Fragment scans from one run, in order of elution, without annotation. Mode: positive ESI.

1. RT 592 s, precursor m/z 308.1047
275.0707 999
308.1040 778
247.0765 402
276.0743 161
293.0805 149
219.0799 71
191.0853 70
248.0766 66
258.0663 61
257.0598 53

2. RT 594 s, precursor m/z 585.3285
585.3277 999
291.1457 549
292.1479 121
567.3162 92
583.3100 83
167.1424 64
555.3177 48
123.0677 46
537.3066 38
549.3074 33
135.0803 32
70.0659 27
265.1772 23

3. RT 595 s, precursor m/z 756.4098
756.4062 999
448.2464 532
476.2401 244
680.3915 153
449.2497 147
331.1527 77
681.3936 70
477.2438 60
754.3914 58
406.2358 42
712.4188 40
312.1940 32
682.4053 32
255.1347 31

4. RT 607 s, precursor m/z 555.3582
270.1852 999
286.1798 859
271.1884 190
287.1834 150
288.1870 13
272.1909 13

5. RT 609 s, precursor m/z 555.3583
270.1852 999
286.1801 660
271.1887 175
287.1830 110
272.1912 13

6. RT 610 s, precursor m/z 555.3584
270.1853 999
286.1804 393
271.1887 188
287.1841 63
201.1381 34
372.1919 28
132.0803 26
128.0706 22
229.1337 14
70.0648 11

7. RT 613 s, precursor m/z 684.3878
270.1853 999
271.1886 213
70.0652 129
217.1347 87
147.0804 55
421.2376 53
684.3810 53
201.1269 49
116.0706 48
199.1113 43
107.0492 41
119.0858 38
568.3022 37
668.3893 32

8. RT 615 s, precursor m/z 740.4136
448.2451 999
664.3964 930
740.4114 752
665.3989 426
449.2479 267
437.1926 116
666.4022 92
406.2340 71
312.1925 65
206.1155 38
450.2506 36
123.0654 35
229.1536 34
738.3965 32

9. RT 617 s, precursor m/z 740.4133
448.2449 999
664.3951 897
740.4105 614
665.3989 400
449.2483 271
666.4016 82
406.2342 77
312.1927 51
450.2509 37
430.2345 31
241.1195 23
206.1144 22
123.0651 22
176.1040 21

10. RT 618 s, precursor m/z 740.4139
448.2454 999
664.3958 817
740.4108 631
665.3997 352
449.2487 280
406.2346 77
666.4018 76
312.1928 58
450.2523 46
430.2336 30
206.1146 29
123.0649 26
241.1189 20
176.1042 20

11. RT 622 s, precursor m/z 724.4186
724.4174 999
648.4020 721
649.4050 330
432.2512 146
650.4084 68
433.2534 39
528.3455 39
270.1474 19
310.1792 16
529.3463 14
123.0650 14
122.0574 12
206.1168 12
434.2290 11

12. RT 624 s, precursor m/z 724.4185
724.4170 999
648.4023 855
649.4055 380
432.2513 167
650.4092 95
528.3445 50
433.2546 40
123.0654 17
529.3478 17
270.1469 16
297.1693 15
206.1158 12
390.2422 12
376.2271 12

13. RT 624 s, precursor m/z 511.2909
511.2918 999
291.1439 103
123.0445 74
316.1149 63
314.1034 54
317.1238 53
167.1427 49
331.1409 41
343.1393 41

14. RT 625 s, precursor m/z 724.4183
724.4173 999
648.4014 834
649.4053 364
432.2504 176
650.4089 65
528.3470 45
433.2547 44
206.1143 17
270.1453 17
529.3464 14
376.2254 14
297.1711 12
310.1790 11
123.0651 10

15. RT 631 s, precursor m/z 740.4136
448.2453 999
740.4108 970
664.3959 471
449.2489 280
665.3993 217
666.4051 68
430.2334 66
314.1720 63
312.1928 59
450.2546 57
123.0653 50
206.1145 49
176.1039 43
406.2356 33

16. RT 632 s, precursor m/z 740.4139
448.2456 999
740.4113 905
664.3962 482
449.2488 281
665.3992 211
666.4056 67
430.2358 66
314.1722 60
312.1929 59
450.2547 56
206.1151 51
176.1045 39
123.0656 38
406.2353 35

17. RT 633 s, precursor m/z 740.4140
448.2456 999
740.4116 900
664.3966 479
449.2491 286
665.3998 203
430.2342 70
666.4055 60
450.2543 56
312.1932 54
206.1148 54
314.1718 53
176.1044 43
123.0653 38
406.2351 35

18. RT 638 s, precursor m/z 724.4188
724.4174 999
648.4024 835
649.4056 372
432.2512 136
722.4016 100
646.3862 86
650.4100 84
647.3917 50
528.3434 32
433.2540 29
123.0655 19
297.1715 18
176.1027 15
529.3491 15

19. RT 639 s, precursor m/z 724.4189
724.4158 999
648.4022 795
722.4022 516
649.4045 391
646.3871 384
647.3901 231
432.2510 137
650.4103 79
123.0650 53
433.2545 40
528.3471 39
510.3356 39
206.1150 33
176.1049 24

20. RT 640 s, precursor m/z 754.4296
754.4282 999
678.4127 632
679.4162 295
680.4208 72
542.3591 41
206.1156 21
123.0652 17
543.3663 16
313.1664 15
314.1732 13
176.1058 13
241.1204 12
392.2227 10

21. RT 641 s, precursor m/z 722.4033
722.4027 999
646.3867 753
647.3909 335
648.3996 157
510.3358 58
123.0649 27
649.4047 24
206.1159 21
176.1055 18
277.1561 17
122.0583 17

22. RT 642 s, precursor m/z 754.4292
754.4279 999
678.4125 656
679.4153 300
680.4203 73
542.3613 37
123.0657 17
314.1710 16
206.1147 14
176.1055 14
313.1653 13
286.1419 12
543.3651 11
241.1206 10
571.3280 9

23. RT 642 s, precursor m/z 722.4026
722.4014 999
646.3862 770
647.3900 334
648.3972 113
510.3351 47
206.1136 24
123.0658 23
511.3376 21
176.1037 20
552.3459 15
313.1627 15
392.2203 14
241.1188 12
122.0571 9

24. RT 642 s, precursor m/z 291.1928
291.1929 999
125.0236 290
153.0188 97
83.0131 54

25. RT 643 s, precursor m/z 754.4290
754.4279 999
678.4127 732
679.4160 305
680.4182 72
542.3618 40
313.1649 18
123.0655 15
314.1758 13
241.1189 13
376.1866 11
176.1043 11
206.1144 10
286.1420 10
543.3628 10

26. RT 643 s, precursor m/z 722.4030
722.4012 999
646.3867 713
647.3896 313
648.3987 219
432.2513 59
510.3337 41
206.1155 29
649.4030 24
123.0655 21
176.1049 17
313.1633 17
122.0567 16
241.1205 15
511.3369 14

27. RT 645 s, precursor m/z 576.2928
315.1566 999
316.1595 184
284.1252 164
317.1641 22
200.1433 19
285.1288 18

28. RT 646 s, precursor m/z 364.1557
364.1557 999
167.1435 42

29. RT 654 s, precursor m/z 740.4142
448.2455 999
664.3962 847
740.4119 708
665.3995 381
449.2491 314
666.4055 101
314.1729 76
312.1920 72
450.2540 66
430.2341 63
206.1151 60
123.0652 55
176.1039 49
122.0573 38

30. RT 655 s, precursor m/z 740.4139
448.2457 999
664.3962 810
740.4117 697
665.4004 362
449.2496 254
666.4059 82
314.1721 63
206.1158 62
430.2368 60
312.1933 58
450.2519 52
123.0658 52
300.1956 48
406.2363 37

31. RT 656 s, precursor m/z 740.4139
448.2456 999
740.4111 970
664.3966 818
665.4000 345
449.2492 309
666.4072 111
312.1937 82
300.1955 79
314.1736 76
430.2365 71
206.1147 57
176.1038 55
123.0654 53
432.2534 46

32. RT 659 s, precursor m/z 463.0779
463.0785 999
376.0468 596
377.0511 178
359.0851 162
417.0744 151
361.0218 125
418.0805 88
317.0499 79
419.0879 65
385.1020 57
378.0465 49
318.0579 48
402.0496 46
401.0431 44

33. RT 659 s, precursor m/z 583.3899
284.2011 999
300.1959 563
285.2045 199
301.1993 110
286.2068 17
302.2022 11

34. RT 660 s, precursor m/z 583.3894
284.2007 999
300.1956 561
285.2043 192
301.1992 103
286.2074 16

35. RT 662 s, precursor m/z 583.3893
284.2006 999
300.1956 545
285.2043 178
301.1993 106
286.2068 15

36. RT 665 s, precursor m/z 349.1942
349.1943 999
237.0706 145
219.0582 129
238.0755 112
304.1729 83
263.0834 79
331.1845 62
264.0904 56
233.0747 52
220.0649 50
224.0596 45

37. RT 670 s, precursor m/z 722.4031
722.4025 999
646.3880 716
647.3907 315
648.4013 98
437.1956 89
438.1959 47

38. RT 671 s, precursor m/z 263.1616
263.1617 999
120.0442 147

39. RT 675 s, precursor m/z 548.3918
308.2195 999
263.1617 267
309.2222 184
285.1451 51
264.1651 35
306.1840 31

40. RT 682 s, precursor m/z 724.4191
648.4018 999
432.2517 954
724.4182 486
649.4059 450
433.2554 250
650.4124 92
390.2401 84
312.1937 55
414.2409 39
434.2595 32
206.1144 30
122.0573 27
123.0650 25
360.1930 25

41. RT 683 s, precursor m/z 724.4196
432.2503 999
648.4009 940
724.4163 467
649.4045 453
433.2539 278
650.4074 94
390.2406 85
312.1930 74
360.1914 44
434.2588 37
414.2399 34
206.1161 33
123.0657 31
122.0570 26

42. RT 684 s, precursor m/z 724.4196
432.2503 999
648.4014 971
724.4161 508
649.4047 468
433.2531 230
360.1915 105
650.4052 94
390.2396 94
312.1928 66
384.2140 48
263.1383 45
206.1149 38

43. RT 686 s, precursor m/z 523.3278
523.3272 999
356.1843 116
341.1609 115
342.1664 79
493.2801 62
409.1861 47
507.2959 42
357.1885 33
324.1599 32
296.1634 24
355.1756 21

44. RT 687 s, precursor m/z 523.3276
523.3279 999
356.1838 148
341.1594 91
342.1673 76
493.2832 67
355.1748 42
324.1577 42

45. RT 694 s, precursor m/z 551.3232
551.3223 999
495.2962 170
343.1402 70
328.1524 60
384.1793 54
496.3029 49
369.1562 41
356.1856 29
521.2761 29
120.0447 26
395.1715 26

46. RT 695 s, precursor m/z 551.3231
551.3227 999
495.2966 174
343.1408 89
120.0450 77
496.2986 72
328.1523 56
384.1800 45
309.2392 39
276.1571 37
356.1861 27
370.1627 27

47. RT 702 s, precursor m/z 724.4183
724.4169 999
432.2510 846
648.4011 453
433.2529 272
649.4042 203
650.4138 79
434.2622 76
414.2393 72
123.0653 62
312.1940 61
298.1768 48
176.1032 47
390.2412 45
206.1144 42

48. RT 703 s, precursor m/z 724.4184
432.2504 999
724.4169 872
648.4017 657
433.2551 291
649.4047 275
650.4083 71
414.2418 65
312.1926 57
123.0653 54
298.1772 53
434.2601 48
390.2403 48
176.1051 45
206.1151 37

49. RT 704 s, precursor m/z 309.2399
309.2400 999
125.0595 56
167.1435 47
292.1083 41

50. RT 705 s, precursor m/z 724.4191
432.2514 999
648.4023 747
724.4171 413
649.4057 310
433.2550 291
650.4091 82
390.2411 67
312.1944 65
123.0658 52
414.2417 52
176.1052 47
298.1793 38
206.1161 36
434.2618 36

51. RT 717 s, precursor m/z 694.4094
694.4069 999
666.3769 108
403.2273 81
107.0496 63
122.0959 48
147.0809 38
209.0960 38

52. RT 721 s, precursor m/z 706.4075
706.4062 999
630.3916 529
631.3963 224
632.4006 54
510.3322 36
223.1692 30

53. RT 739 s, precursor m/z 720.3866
720.3848 999
678.1868 127
644.3694 111
645.3721 65
206.1151 63
123.0650 54
176.1044 51
354.1084 51
676.3941 46
122.0575 45
404.2188 45
552.3087 38
241.1196 38
314.1716 34

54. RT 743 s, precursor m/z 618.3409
312.1566 999
329.1721 361
313.1599 177
330.1746 63
347.1826 36
160.0375 19
314.1625 16
120.0444 11

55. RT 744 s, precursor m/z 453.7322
120.0442 999
284.1313 154
153.1274 143
302.1426 141
320.1548 119
290.1763 83
121.0478 69
162.0552 61
209.0860 52
364.1442 36
227.0968 31

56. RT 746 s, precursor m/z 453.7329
120.0444 999
284.1312 180
153.1279 179
302.1421 159
320.1539 158
290.1727 92
121.0473 83
162.0548 68
209.0848 63
228.1744 45

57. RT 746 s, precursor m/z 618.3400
312.1566 999
329.1721 381
313.1606 175
330.1759 83
347.1852 38
320.1534 19
120.0443 18
284.1311 18
314.1599 16
302.1437 15
160.0375 14

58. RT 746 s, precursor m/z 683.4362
683.4344 999
586.3812 108
570.3515 99
473.2993 66
348.1900 41
540.3749 41
571.3572 29

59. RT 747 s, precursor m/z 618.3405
312.1569 999
329.1722 362
313.1612 169
330.1758 75
328.2268 60
347.1825 37
120.0445 19
160.0358 17

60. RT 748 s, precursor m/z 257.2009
257.2006 999
172.0986 140
173.1060 62
158.0829 59
171.0915 59
185.1065 57
132.0112 47
194.0107 40
176.0016 39

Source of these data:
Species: Burkholderia
Mass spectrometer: impact
Sample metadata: medium: LB; strain: Burkholderia multivorans CF-1; time: 24 h; extract: solid-phase extraction
Project: Burkholderia trimethoprim LB
Tags: Burkholderia, Trimethoprim
Accession: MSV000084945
